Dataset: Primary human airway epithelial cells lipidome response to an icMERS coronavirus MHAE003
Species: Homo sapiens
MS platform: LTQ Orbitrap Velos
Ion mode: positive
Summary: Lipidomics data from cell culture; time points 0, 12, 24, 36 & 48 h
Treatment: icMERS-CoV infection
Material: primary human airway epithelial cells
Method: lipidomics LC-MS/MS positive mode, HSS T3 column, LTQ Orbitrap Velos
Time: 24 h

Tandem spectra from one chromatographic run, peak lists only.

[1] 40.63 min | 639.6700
[621.6538:1000]
[583.5203:483]
[579.5906:327]
[581.6764:193]
[622.5402:170]
[565.6342:122]
[597.7020:98]
[576.5316:98]
[527.5060:90]
[594.3745:88]
[541.6556:79]
[515.5772:69]
[537.5410:68]
[563.7228:68]
[586.6393:68]
[558.8524:66]
[453.6533:64]
[580.7191:62]
[582.7159:61]
[507.5855:61]
[607.5801:57]
[521.7964:48]
[485.5941:47]
[495.5655:43]
[493.7162:42]
[584.3842:42]
[271.3166:40]

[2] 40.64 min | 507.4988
[489.5659:1000]
[499.0692:112]
[451.5089:95]
[227.2743:74]
[255.1852:57]
[490.5016:55]

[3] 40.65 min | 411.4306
[393.4791:1000]
[394.4471:181]
[285.2943:171]
[351.4121:163]
[369.4183:139]
[100.0887:119]
[375.4219:103]

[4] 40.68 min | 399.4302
[382.4670:1000]
[383.3791:875]
[231.2657:552]
[191.2055:546]
[344.4218:181]
[299.3318:167]
[330.6539:79]
[345.3638:71]
[384.3763:71]
[368.4396:67]
[369.6702:61]
[276.2946:56]
[199.1593:54]
[189.2187:47]
[325.8574:45]
[296.7793:44]

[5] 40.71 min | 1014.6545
[528.6635:1000]
[852.7295:674]
[690.7968:369]
[510.6887:198]
[996.8718:132]
[997.9617:52]

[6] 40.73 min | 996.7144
[255.2771:1000]
[227.2418:650]
[979.8824:195]

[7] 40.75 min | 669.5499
[669.5524:1000]
[501.4142:284]
[557.4276:237]
[597.5081:173]
[583.4920:120]
[471.3671:110]
[654.5294:88]
[515.4299:68]
[390.2971:44]
[389.2892:43]
[475.3988:37]
[502.4215:35]
[527.4298:33]
[356.3862:19]
[485.3827:16]
[542.4030:15]
[639.5552:14]
[454.3647:12]
[636.5184:12]

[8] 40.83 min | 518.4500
[406.4791:1000]
[501.5887:300]
[473.4744:250]
[291.3029:104]
[407.1554:68]
[502.5709:55]

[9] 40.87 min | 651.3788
[539.2544:1000]
[595.3170:543]
[184.0730:154]
[483.1924:111]
[651.3802:108]

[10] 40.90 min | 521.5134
[503.5862:1000]
[504.5809:314]
[463.5638:135]
[485.5679:95]
[461.5568:85]
[465.4571:82]
[395.4406:64]
[476.5382:43]
[254.2649:41]

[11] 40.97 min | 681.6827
[663.6441:1000]
[664.7007:425]
[370.4488:362]
[621.6608:350]
[625.6060:273]
[607.6385:236]
[623.6204:229]
[605.7523:115]
[540.6998:113]
[645.9238:102]
[636.6492:88]
[655.8768:79]
[626.5309:79]
[583.4491:78]
[549.6354:77]
[618.7231:72]
[587.6070:72]
[649.6714:70]
[646.8177:70]
[622.7010:65]
[673.7134:61]
[593.5688:59]
[638.7411:58]
[579.6450:57]
[539.6135:53]
[612.8978:51]
[496.5551:51]
[561.6924:50]

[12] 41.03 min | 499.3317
[443.2702:1000]
[499.3330:175]
[387.2080:124]

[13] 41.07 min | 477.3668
[421.4232:1000]
[460.4348:601]
[458.6868:586]
[419.5094:309]
[445.5162:273]
[151.1615:193]
[433.5323:193]
[365.4143:180]
[420.6564:172]
[449.6781:144]
[367.4556:132]
[393.3520:130]
[353.3636:127]
[392.4280:126]
[309.3668:112]
[435.4795:110]
[179.2069:107]
[418.7456:107]
[349.4177:103]
[123.1323:100]
[403.3931:96]
[434.4348:95]
[181.0896:94]
[401.6790:88]
[337.4101:86]
[448.6688:85]
[357.4027:84]
[355.4360:83]

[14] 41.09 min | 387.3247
[201.1688:1000]
[219.1787:84]
[201.7991:79]
[173.1313:65]
[369.4212:44]
[331.3503:43]

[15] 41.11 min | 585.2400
[568.2613:1000]
[340.1342:113]
[566.8633:104]
[529.6362:44]

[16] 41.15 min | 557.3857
[501.4317:1000]
[539.6212:388]
[538.6769:157]
[445.4366:74]
[540.6353:55]
[499.5432:50]
[511.6118:46]

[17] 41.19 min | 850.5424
[763.7869:1000]
[832.8656:929]
[791.7555:729]
[765.6887:388]
[790.7209:323]
[665.8252:302]
[287.0543:195]
[736.6732:195]
[792.7878:194]
[818.8365:189]
[738.7506:150]
[688.9812:144]
[566.5551:143]
[814.2841:139]
[833.6958:134]
[832.2125:125]
[667.6582:124]
[269.2031:115]
[815.9347:98]
[184.1552:98]
[772.6915:89]
[807.8157:86]
[720.5566:84]
[594.4214:79]
[737.7231:74]
[788.8867:73]
[778.9072:72]
[716.4010:71]

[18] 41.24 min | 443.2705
[443.2706:1000]
[387.2081:982]
[331.1458:324]

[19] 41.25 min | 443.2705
[387.3594:1000]
[425.5150:75]
[388.2665:59]

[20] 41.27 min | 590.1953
[590.1941:1000]
[133.0860:119]
[200.8483:74]
[203.9640:66]
[511.9476:65]
[109.1013:61]
[318.3456:61]
[260.9395:60]
[307.9675:57]
[371.2047:56]
[305.0846:55]
[107.0466:53]
[351.0460:51]
[511.8397:50]
[179.9623:49]

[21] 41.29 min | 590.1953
[573.6008:1000]
[572.7133:880]
[571.7036:750]
[530.7369:170]
[531.6528:169]
[529.7781:168]
[532.6640:137]
[553.6813:116]
[308.3396:109]
[545.7125:101]
[478.6798:99]
[534.7127:96]
[543.7596:87]
[533.7828:83]
[555.7712:83]
[515.6687:81]
[554.6761:79]
[505.7284:77]
[559.6898:75]
[477.6584:71]
[503.7173:68]
[487.7025:68]
[544.7667:63]
[527.7336:62]
[546.5419:56]
[447.5066:55]
[492.7266:52]
[423.6905:51]

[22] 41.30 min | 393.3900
[375.4368:1000]
[376.3771:924]
[337.3769:93]
[123.1090:80]
[165.1833:74]
[109.0911:58]
[151.1977:57]
[267.2561:56]
[281.2525:55]
[179.1888:50]
[137.1819:48]

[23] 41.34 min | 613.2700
[595.7000:1000]
[357.2681:567]
[594.6970:563]
[358.2029:520]
[488.6664:480]
[557.6257:409]
[356.1918:322]
[489.6904:285]
[555.7064:210]
[596.5994:175]
[355.1437:154]
[556.7000:152]
[553.6713:124]
[577.0358:109]
[567.6768:106]
[580.4121:92]
[577.7101:82]
[531.6790:67]
[552.8073:63]
[482.6795:63]
[568.6393:63]
[527.7113:63]
[578.7706:63]
[554.8428:61]
[441.5381:60]
[239.2845:60]
[315.2721:59]
[522.8101:57]

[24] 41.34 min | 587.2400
[570.1407:1000]
[568.7221:154]
[342.1256:88]
[527.2368:53]
[531.6543:50]
[529.7169:47]
[212.1897:40]

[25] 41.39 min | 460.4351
[131.0828:1000]
[113.0557:257]
[443.4972:143]
[404.4093:96]
[146.1743:66]
[125.1681:65]
[403.4736:60]
[191.0892:55]
[415.4409:45]
[397.4688:44]

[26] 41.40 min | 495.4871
[477.5836:1000]
[439.3773:470]
[478.5280:200]
[448.4930:190]
[185.2302:165]
[459.6577:131]
[435.4193:111]
[476.7319:110]
[421.4904:102]
[463.5314:88]
[440.3796:72]
[436.3282:60]
[340.3800:51]
[138.1399:47]
[393.4697:46]
[462.7115:43]
[410.6759:42]

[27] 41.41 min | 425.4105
[369.4482:1000]
[389.6732:955]
[406.7048:309]
[396.7168:197]
[382.6513:151]
[405.6705:149]
[197.2255:148]
[297.3178:133]

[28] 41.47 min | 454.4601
[437.4964:1000]
[399.3231:106]
[424.5176:59]
[211.2217:45]

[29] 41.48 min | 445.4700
[132.1382:1000]
[314.3415:356]
[193.0855:42]

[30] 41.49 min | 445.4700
[429.1961:1000]
[389.4142:817]
[315.2498:274]
[388.4193:187]
[193.1547:144]
[387.4779:105]
[333.3865:93]
[149.1869:91]
[429.8147:81]
[263.3167:66]
[161.1643:54]
[249.2836:51]
[375.3179:41]

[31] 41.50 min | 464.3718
[419.4069:1000]
[447.4051:70]

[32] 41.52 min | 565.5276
[547.6346:1000]
[507.6134:614]
[509.4611:243]
[546.7156:233]
[548.5638:231]
[505.6005:230]
[529.7379:172]
[371.3885:159]
[508.6576:95]
[519.7090:81]
[491.5204:81]
[520.6565:79]
[477.5589:73]
[489.6886:58]
[521.4625:57]
[530.6631:48]
[283.3392:47]
[537.7031:47]
[518.7313:46]
[502.7085:43]
[461.7314:43]
[447.5420:43]
[533.6068:42]

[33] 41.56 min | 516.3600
[460.4368:1000]
[499.5240:603]
[486.5757:312]
[453.5438:156]
[497.7776:133]
[471.5664:132]
[472.5659:127]
[169.1847:110]
[480.5031:99]
[399.6560:97]
[474.4545:96]
[233.1270:73]
[461.2956:68]
[457.4972:66]
[458.4562:60]
[484.6634:55]
[310.3337:55]
[446.6610:52]
[488.6786:51]
[473.4621:49]
[376.4423:49]
[123.0112:46]
[151.1690:45]
[259.2401:42]
[266.2772:42]
[413.6729:42]
[430.4832:41]

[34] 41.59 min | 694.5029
[196.2224:1000]
[658.8176:162]
[676.7283:161]
[195.0555:125]
[635.6454:77]
[197.0193:74]
[677.6320:72]
[638.6207:65]
[568.5718:58]
[631.7908:51]
[675.7927:49]
[636.7247:49]

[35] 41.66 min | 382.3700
[364.4377:1000]
[355.1290:469]
[365.3699:94]
[322.7524:82]
[324.3831:71]

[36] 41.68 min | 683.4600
[370.4027:1000]
[314.3413:955]
[624.4360:266]
[500.4441:204]
[155.0094:66]
[283.2649:55]

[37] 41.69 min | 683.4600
[624.6345:1000]
[665.7922:744]
[664.9401:326]
[623.6729:306]
[666.6594:215]
[625.7388:188]
[638.6379:135]
[620.6744:124]
[627.5792:115]
[619.5262:98]
[493.6018:96]
[571.7601:84]
[547.6538:84]
[494.6760:83]
[584.8515:82]
[607.8467:80]
[589.8129:79]
[647.7518:77]
[651.6711:75]
[648.6334:71]
[563.6577:70]
[637.8018:66]
[585.7787:62]
[609.6848:62]
[419.4819:61]
[502.6063:61]
[601.7097:59]
[567.6376:59]

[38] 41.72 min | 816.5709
[798.7969:1000]
[631.7350:768]
[782.8380:278]
[337.3590:223]
[462.3957:123]
[461.3396:114]
[799.7921:108]
[363.4077:99]
[184.0879:86]
[780.8888:84]
[675.6729:84]
[311.3698:64]
[662.7252:60]
[435.3304:52]
[487.3872:41]

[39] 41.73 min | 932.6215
[227.2001:1000]
[199.1688:481]
[255.2319:321]
[228.2037:216]
[171.1376:214]
[133.0859:163]
[200.1725:95]
[789.4627:53]
[256.2341:49]
[95.0859:47]

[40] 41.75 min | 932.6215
[914.8615:1000]
[847.7693:802]
[916.0260:687]
[845.8479:662]
[770.7803:570]
[820.7974:549]
[789.8383:520]
[914.1537:487]
[874.8417:467]
[896.8307:455]
[834.7505:398]
[897.7911:386]
[228.2667:382]
[857.3767:353]
[923.5941:305]
[566.5439:286]
[681.8589:276]
[846.7029:268]
[576.4436:266]
[872.7972:252]
[672.8713:250]
[790.7683:239]
[815.8975:238]
[871.1376:236]
[814.6250:229]
[816.7017:227]
[911.9390:225]
[632.6546:219]

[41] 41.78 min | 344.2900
[327.3630:1000]
[284.3502:61]
[328.1872:58]
[299.2559:54]

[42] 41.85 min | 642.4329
[328.3571:1000]
[329.3602:737]
[314.3409:511]
[315.3453:296]
[255.2308:125]
[579.6041:48]
[446.1868:47]
[436.6716:45]
[479.4428:45]
[94.0284:43]
[106.9192:43]

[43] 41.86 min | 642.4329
[625.5934:1000]
[519.4745:942]
[501.5227:289]
[624.9113:281]
[413.4052:107]
[623.7372:55]
[626.2205:52]
[520.2228:51]
[607.6683:50]
[597.5886:41]

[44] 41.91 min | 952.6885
[227.2734:1000]
[935.8330:336]
[228.1146:64]
[487.5051:46]
[515.5200:45]
[559.5933:42]

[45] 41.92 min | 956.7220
[255.3083:1000]
[227.2329:605]
[940.0276:97]
[359.3888:49]
[387.3510:43]

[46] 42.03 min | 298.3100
[298.3102:1000]
[297.3345:262]
[298.3465:203]
[298.2696:15]
[298.2426:10]
[298.2250:7]
[298.1953:6]

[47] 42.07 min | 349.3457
[349.3505:1000]
[123.1168:110]
[111.1168:107]
[97.1012:94]
[109.1013:86]
[95.0857:67]
[137.1324:65]
[331.3374:55]
[163.1481:51]
[125.1326:50]
[139.1118:43]
[125.0961:41]
[121.1011:39]
[151.1480:34]
[177.1640:34]
[135.1167:34]
[111.0805:32]
[153.1271:29]
[191.1798:26]
[149.1324:23]
[195.1735:21]
[181.1578:21]
[107.0858:19]
[97.0649:18]
[205.1956:16]
[265.2536:16]
[165.1637:16]
[247.2401:14]

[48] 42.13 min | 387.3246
[201.1878:1000]
[331.3232:213]
[201.8343:179]
[173.1670:96]
[219.2294:94]

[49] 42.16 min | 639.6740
[314.3877:1000]
[621.6857:799]
[583.5115:595]
[581.6582:295]
[594.6370:258]
[622.6233:199]
[576.7790:182]
[579.7008:168]
[565.6498:123]
[580.6212:96]
[595.7145:92]
[604.6580:74]
[563.6442:74]
[315.1122:73]
[548.7567:68]
[582.6887:65]
[533.6763:63]
[607.7258:62]
[522.6995:61]
[495.6965:57]
[584.4064:57]
[630.9744:57]
[551.6754:55]
[243.2117:51]
[603.9254:51]
[524.6667:48]
[596.6155:47]
[614.2996:46]

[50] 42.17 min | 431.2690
[375.2945:1000]
[413.4020:42]

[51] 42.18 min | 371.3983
[355.3004:1000]
[329.2002:284]
[259.2980:114]
[195.1898:104]
[283.7061:55]
[344.2531:43]
[313.2944:43]
[342.6855:41]
